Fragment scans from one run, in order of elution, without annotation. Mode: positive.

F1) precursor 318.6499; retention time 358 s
Strong | 105.075, 107.091, 119.091, 145.107, 147.118, 159.123, 199.152, 202.024, 204.000, 210.048, 211.155, 213.167, 220.034, 238.042, 246.010, 256.052, 264.023, 265.023, 282.033
Weak | 95.092, 185.136, 222.012

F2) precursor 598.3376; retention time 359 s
Strong | 146.065, 162.060, 190.054, 208.065, 355.266, 356.269
Weak | 163.061, 191.056, 209.069, 245.158, 337.254, 462.269

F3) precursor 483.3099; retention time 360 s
Strong | 317.184, 333.245, 335.191, 353.202, 481.300, 483.309
Weak | 121.106, 149.100, 159.122, 189.134, 203.054, 206.110, 209.117, 282.032, 301.220, 318.181, 336.195, 417.201, 435.250, 460.210, 465.298, 478.215

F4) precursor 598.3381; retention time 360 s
Strong | 162.060, 190.054, 208.064, 355.266, 356.271
Weak | 146.064, 163.063, 191.057, 209.069, 245.157, 337.254, 462.267

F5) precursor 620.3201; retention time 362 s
Strong | 230.046, 231.051, 413.269, 620.319
Weak | 123.122, 159.118, 207.006, 293.215, 414.271, 415.277, 431.282, 477.987, 540.009, 558.016, 618.359, 618.403, 618.448

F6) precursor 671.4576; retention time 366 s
Strong | 103.081, 117.096, 131.075
Weak | 99.087, 175.137, 189.121, 355.268, 362.273, 668.485

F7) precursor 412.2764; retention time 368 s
Strong | 107.091, 109.106, 135.121, 147.122, 149.137, 161.136, 215.183, 247.172, 261.189, 357.281, 358.286, 395.229
Weak | 121.105, 133.105, 163.153, 175.153, 195.142, 201.169, 203.184, 221.158, 243.215, 275.204

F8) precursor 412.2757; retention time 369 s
Strong | 107.091, 133.105, 135.121, 147.122, 149.137, 161.138, 175.152, 215.185, 247.172, 357.281, 358.285, 395.229
Weak | 95.091, 119.089, 121.105, 145.106, 159.121, 195.141, 201.169, 261.189, 275.201, 355.265

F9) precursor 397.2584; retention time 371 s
Strong | 85.035, 149.137, 357.282, 397.257
Weak | 95.090, 107.091, 119.091, 121.105, 133.105, 135.122, 145.107, 147.122, 161.135, 175.153, 181.126, 187.152, 189.170, 195.142, 201.164, 243.215, 247.173, 358.284

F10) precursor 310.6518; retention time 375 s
Strong | 123.050, 145.105, 147.122, 184.011, 186.027, 202.022, 204.039, 220.031, 222.048, 230.016, 238.043, 239.185, 240.060, 248.027, 254.208, 266.037
Weak | 105.075, 133.106, 159.122, 199.152, 249.027, 267.039

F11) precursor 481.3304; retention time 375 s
Strong | 306.282, 481.331
Weak | 147.123, 149.101, 184.080, 189.131, 191.106, 201.166, 307.286, 313.215, 397.272, 398.281, 414.242, 432.255, 435.253, 437.267, 438.269, 449.263, 450.259, 463.322, 479.274, 479.316

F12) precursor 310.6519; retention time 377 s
Strong | 105.075, 119.091, 123.048, 147.121, 184.011, 186.026, 199.151, 202.021, 204.036, 213.168, 220.032, 222.046, 230.016, 238.042, 239.183, 240.057, 248.026, 249.030, 266.037, 267.041
Weak | 145.104, 173.139

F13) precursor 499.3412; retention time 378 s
Strong | 497.319, 499.340
Weak | 184.076, 195.007, 333.243, 357.283, 377.207, 397.258, 461.293, 461.800, 462.282, 479.317, 481.317, 496.291, 497.808

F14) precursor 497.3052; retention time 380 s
Strong | 184.075, 367.219, 461.294, 461.794, 495.308, 497.307
Weak | 104.114, 131.076, 135.123, 149.100, 163.154, 201.093, 230.119, 333.243, 335.192, 336.194, 349.208, 353.204, 385.226, 449.264, 462.295, 479.314

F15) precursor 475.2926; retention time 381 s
Strong | 149.100, 306.280, 413.237, 431.247, 439.281, 439.785, 449.260, 473.336, 475.293
Weak | 123.120, 135.122, 159.121, 175.151, 184.078, 189.132, 201.104, 240.103, 395.233, 429.232, 432.251, 447.244, 450.260

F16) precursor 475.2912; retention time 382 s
Strong | 109.107, 119.091, 149.101, 240.105, 306.283, 337.207, 337.276, 413.240, 414.243, 431.247, 439.283, 439.782, 440.290, 447.243, 449.258, 467.265, 473.326, 475.291
Weak | 95.091, 161.134, 189.131, 432.249

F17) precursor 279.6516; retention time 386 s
Strong | 86.102, 95.092, 104.112, 112.997, 118.926, 125.004, 131.007, 136.937, 139.036, 154.946, 162.952, 180.962, 184.078, 192.961, 198.973, 210.971, 216.982, 228.981, 240.103
Weak | 135.121, 166.069, 172.956

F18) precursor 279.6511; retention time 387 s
Strong | 86.102, 104.113, 112.996, 118.924, 125.005, 131.007, 136.936, 154.946, 162.951, 172.958, 180.962, 184.078, 198.972, 216.982, 228.984
Weak | 81.076, 95.091, 149.016, 163.019, 192.962, 210.971, 240.103

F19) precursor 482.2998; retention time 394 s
Strong | 308.297, 446.289, 446.787, 482.299
Weak | 103.081, 131.075, 149.102, 161.131, 189.131, 201.102, 230.124, 259.141, 309.297, 327.186, 329.208, 331.222, 411.326, 446.212, 447.287, 463.286, 479.272, 480.270

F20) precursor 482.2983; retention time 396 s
Strong | 308.298, 446.287, 446.788, 482.300
Weak | 109.105, 131.076, 145.104, 149.101, 175.117, 194.113, 201.101, 230.120, 265.164, 309.300, 385.217, 447.286, 479.270, 480.309

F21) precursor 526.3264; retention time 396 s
Strong | 490.315, 490.818, 526.324
Weak | 81.073, 89.064, 103.080, 131.075, 147.121, 165.093, 181.086, 184.077, 189.128, 194.111, 201.101, 230.122, 259.141, 284.157, 313.180, 337.272, 491.318, 497.329

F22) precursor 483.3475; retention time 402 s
Strong | 481.329, 483.346
Weak | 151.080, 183.119, 308.298, 333.244, 339.289, 441.336, 446.285, 446.796, 463.284

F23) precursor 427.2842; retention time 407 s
Strong | 149.101, 189.131, 337.209, 355.217, 427.286
Weak | 85.033, 149.140, 150.106, 151.080, 165.095, 175.116, 184.076, 191.111, 203.150, 240.108, 319.197, 338.212, 339.222, 356.221, 424.343, 425.284, 425.347

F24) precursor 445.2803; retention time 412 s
Strong | 149.101, 165.094, 189.132, 194.111, 201.102, 409.272, 409.770, 425.345, 445.280
Weak | 135.121, 147.122, 149.134, 151.078, 161.139, 173.136, 174.099, 181.084, 203.112, 203.150, 230.120, 261.155, 410.277

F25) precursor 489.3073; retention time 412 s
Strong | 453.295, 487.375, 489.308
Weak | 107.094, 109.106, 121.107, 122.034, 131.077, 202.128, 223.131, 419.176, 453.801, 486.363

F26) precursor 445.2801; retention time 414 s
Strong | 149.102, 165.098, 181.085, 189.132, 194.110, 409.269, 409.772, 445.279
Weak | 95.089, 107.089, 135.121, 161.134, 173.088, 174.093, 191.113, 201.103, 201.166, 223.127, 230.121, 322.167, 410.277, 425.348

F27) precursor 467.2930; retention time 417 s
Strong | 149.100, 427.285, 465.300, 467.294
Weak | 149.136, 150.105, 189.132, 292.307, 438.291

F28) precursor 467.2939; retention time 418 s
Strong | 465.297, 467.295
Weak | 149.100, 161.136, 175.120, 292.303, 337.208, 390.226, 427.283, 438.297, 438.792

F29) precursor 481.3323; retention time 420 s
Strong | 481.330
Weak | 104.112, 165.095, 187.042, 224.095, 317.249, 318.252, 479.309

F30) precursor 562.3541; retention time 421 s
Strong | 131.075, 526.343, 526.847, 562.354
Weak | 103.082, 132.079, 133.092, 147.122, 174.092, 189.115, 194.108, 201.099, 230.121, 259.143, 281.168, 288.161, 327.178, 349.209, 385.226, 385.350, 527.343, 527.833

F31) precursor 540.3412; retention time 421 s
Strong | 131.075, 504.332, 504.829, 540.341
Weak | 103.079, 117.093, 181.085, 189.117, 201.102, 223.129, 230.122, 259.144, 327.177, 418.081, 433.268, 442.495, 451.995, 497.366, 505.335, 505.837, 507.508

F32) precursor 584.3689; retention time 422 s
Strong | 548.356, 548.858, 584.366
Weak | 103.082, 117.097, 123.120, 131.075, 177.113, 180.088, 180.104, 201.102, 230.119, 259.140, 288.165, 299.142, 429.289, 464.219, 483.321, 519.342, 549.362, 549.851

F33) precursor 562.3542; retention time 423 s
Strong | 131.075, 526.344, 526.843, 562.354
Weak | 117.095, 175.138, 194.113, 201.099, 230.121, 252.149, 259.142, 327.182, 385.348, 497.327, 527.343, 527.847, 559.321, 560.329

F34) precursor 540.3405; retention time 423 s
Strong | 504.328, 504.832, 540.341
Weak | 103.081, 131.076, 133.095, 173.083, 174.095, 201.103, 230.122, 259.143, 288.165, 386.477, 395.485, 415.246, 418.089, 433.265, 504.221, 505.332, 505.835, 524.110, 538.358

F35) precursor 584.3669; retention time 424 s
Strong | 548.357, 548.858, 584.367
Weak | 109.107, 117.096, 131.076, 148.011, 175.137, 180.106, 299.143, 464.213, 492.270, 499.317, 549.361, 549.859, 555.366, 555.860

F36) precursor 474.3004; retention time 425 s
Strong | 438.292, 438.793, 474.301
Weak | 95.092, 131.075, 149.138, 152.032, 165.094, 174.095, 194.109, 201.102, 202.112, 223.132, 230.123, 289.136, 433.257, 439.297

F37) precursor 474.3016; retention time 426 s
Strong | 438.291, 438.791, 474.301
Weak | 119.088, 121.106, 125.102, 131.076, 139.030, 149.098, 152.039, 165.093, 174.094, 189.166, 201.096, 213.174, 230.123, 259.142, 261.165, 327.181, 403.236, 439.294

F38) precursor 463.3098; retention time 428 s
Strong | 131.076, 151.080, 433.265
Weak | 133.107, 149.101, 165.093, 191.108, 385.222, 428.336, 451.274, 461.275

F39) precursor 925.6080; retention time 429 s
Strong | 922.010, 923.013, 925.607
Weak | 924.018

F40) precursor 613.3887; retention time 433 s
Strong | 131.075, 577.378, 577.877, 613.388
Weak | 59.058, 87.052, 103.081, 117.097, 142.942, 193.118, 194.112, 201.094, 230.121, 259.144, 327.175, 578.379, 578.880, 611.373

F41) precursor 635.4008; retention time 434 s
Strong | 131.074, 599.388, 599.892, 635.401
Weak | 103.079, 132.078, 175.138, 189.116, 193.117, 230.120, 327.182, 332.098, 339.223, 353.204, 354.207, 357.234, 375.247, 385.219, 600.388, 600.890, 633.346, 633.400

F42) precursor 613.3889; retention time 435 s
Strong | 131.075, 577.377, 577.877, 613.388
Weak | 103.081, 117.097, 132.077, 133.092, 175.137, 189.117, 201.101, 230.121, 252.152, 279.237, 288.164, 319.173, 346.211, 357.239, 578.377, 578.893, 610.376, 611.392

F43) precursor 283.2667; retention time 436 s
Strong | 69.076, 79.061, 81.075, 83.092, 85.106, 93.075, 95.091, 97.070, 97.107, 107.090, 109.106, 111.086, 111.121, 121.106, 123.122, 125.101, 135.121, 139.116, 149.136, 163.152, 177.168, 247.243

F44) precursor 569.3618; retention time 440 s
Strong | 569.361
Weak | 99.084, 103.043, 117.096, 131.075, 142.944, 165.094, 175.139, 233.178, 255.163, 303.141, 313.201, 361.184, 419.226, 477.272, 533.354, 533.851, 534.359, 535.310, 536.313, 540.364, 540.861

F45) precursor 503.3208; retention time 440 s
Strong | 467.312, 467.815, 503.322
Weak | 103.080, 117.095, 131.075, 201.100, 230.124, 429.293, 447.290, 461.278, 468.313, 468.819, 500.377, 501.327, 501.375

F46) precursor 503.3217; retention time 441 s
Strong | 467.312, 467.814, 468.314, 503.322
Weak | 103.082, 131.075, 165.093, 175.135, 194.113, 201.098, 223.134, 230.120, 259.140, 331.216, 389.258, 447.294, 468.818, 487.318, 500.375, 501.354

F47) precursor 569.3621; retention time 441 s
Strong | 569.362
Weak | 87.048, 99.088, 103.043, 117.096, 131.075, 142.942, 165.098, 175.138, 205.108, 255.159, 313.204, 331.210, 361.184, 389.248, 419.231, 477.263, 533.353, 533.853, 535.315, 540.359, 540.859

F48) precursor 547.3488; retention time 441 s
Strong | 547.348
Weak | 103.044, 104.112, 117.094, 131.076, 175.139, 184.078, 317.159, 375.203, 389.251, 433.248, 487.287, 491.287, 505.323, 511.341, 511.844, 518.342, 518.848, 519.342, 523.332, 524.333, 545.355

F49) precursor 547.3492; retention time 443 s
Strong | 547.349
Weak | 104.113, 117.096, 131.073, 175.135, 184.078, 255.160, 317.193, 375.203, 389.260, 433.243, 447.298, 487.286, 491.286, 505.321, 511.339, 511.837, 518.349, 518.846, 523.334, 545.331, 545.376

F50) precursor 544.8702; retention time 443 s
Strong | 87.049, 99.085, 103.043, 175.137, 245.125, 375.200, 433.244, 487.280, 491.283, 505.327, 511.344, 511.834, 518.347, 519.340, 523.332, 543.332

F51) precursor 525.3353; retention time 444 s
Strong | 184.077, 525.335
Weak | 86.101, 104.113, 117.098, 125.003, 131.075, 175.136, 185.080, 186.083, 258.112, 331.178, 341.303, 389.217, 447.258, 489.320, 489.827, 496.330, 496.831, 506.348

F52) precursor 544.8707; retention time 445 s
Strong | 87.050, 103.044, 117.095, 131.075, 142.942, 375.204, 433.243, 487.288, 503.315, 505.316, 511.332, 511.841, 518.342, 519.330, 524.341, 543.317, 543.356

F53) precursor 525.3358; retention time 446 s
Strong | 184.078, 525.335
Weak | 104.112, 117.095, 119.094, 131.074, 175.135, 184.035, 331.176, 331.216, 341.304, 371.207, 389.213, 447.260, 489.318, 496.277, 496.331, 496.834, 497.343, 505.296, 506.367

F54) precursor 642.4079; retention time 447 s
Strong | 131.075, 165.096, 469.367, 606.397, 606.900, 642.408
Weak | 103.081, 117.096, 132.081, 166.098, 175.138, 199.026, 230.120, 321.244, 341.130, 346.272, 429.378, 470.374, 607.401, 607.915, 639.381, 640.401

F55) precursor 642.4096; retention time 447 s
Strong | 131.075, 165.096, 469.369, 470.371, 606.399, 606.900, 642.408
Weak | 103.081, 117.094, 157.131, 165.065, 166.100, 175.136, 189.119, 199.025, 201.102, 233.178, 365.195, 429.370, 607.402, 607.896, 613.417

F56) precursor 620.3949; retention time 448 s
Strong | 131.075, 584.385, 584.882, 620.394
Weak | 103.081, 117.095, 121.107, 132.078, 165.095, 175.139, 189.116, 193.118, 201.098, 230.120, 259.143, 353.205, 539.999, 555.867, 558.021, 585.392, 585.885, 617.411

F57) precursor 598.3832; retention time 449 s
Strong | 131.075, 562.374, 562.873, 598.383
Weak | 103.043, 103.081, 117.097, 133.105, 175.136, 189.116, 223.133, 230.119, 259.141, 337.257, 419.225, 563.376, 563.878, 569.886, 596.310

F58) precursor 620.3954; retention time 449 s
Strong | 131.074, 584.384, 620.396
Weak | 103.080, 117.096, 132.079, 175.139, 189.118, 230.122, 347.170, 353.201, 371.217, 413.982, 477.984, 540.004, 584.886, 585.385, 585.905, 591.391, 617.395

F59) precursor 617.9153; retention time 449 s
Strong | 103.043, 103.080, 117.096, 131.076, 149.101, 175.136, 189.116, 195.006, 305.200, 371.255, 540.009, 558.018, 584.384, 584.887, 585.381, 591.397, 615.395, 616.390
Weak | 255.160

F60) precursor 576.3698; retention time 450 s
Strong | 131.075, 540.358, 540.861, 576.370
Weak | 117.098, 175.135, 189.111, 230.121, 541.359, 541.864, 573.367, 574.377

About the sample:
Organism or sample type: Mus musculus
Mass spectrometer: impact
Treatment: uninfected control
Infection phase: post
Extract: 50% methanol
Material: feces
Health: healthy
Method: LC-MS C18 positive ESI, maXis Impact
Latitude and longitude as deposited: 32.84 N, 117.26 W
Time: day 49 post-infection
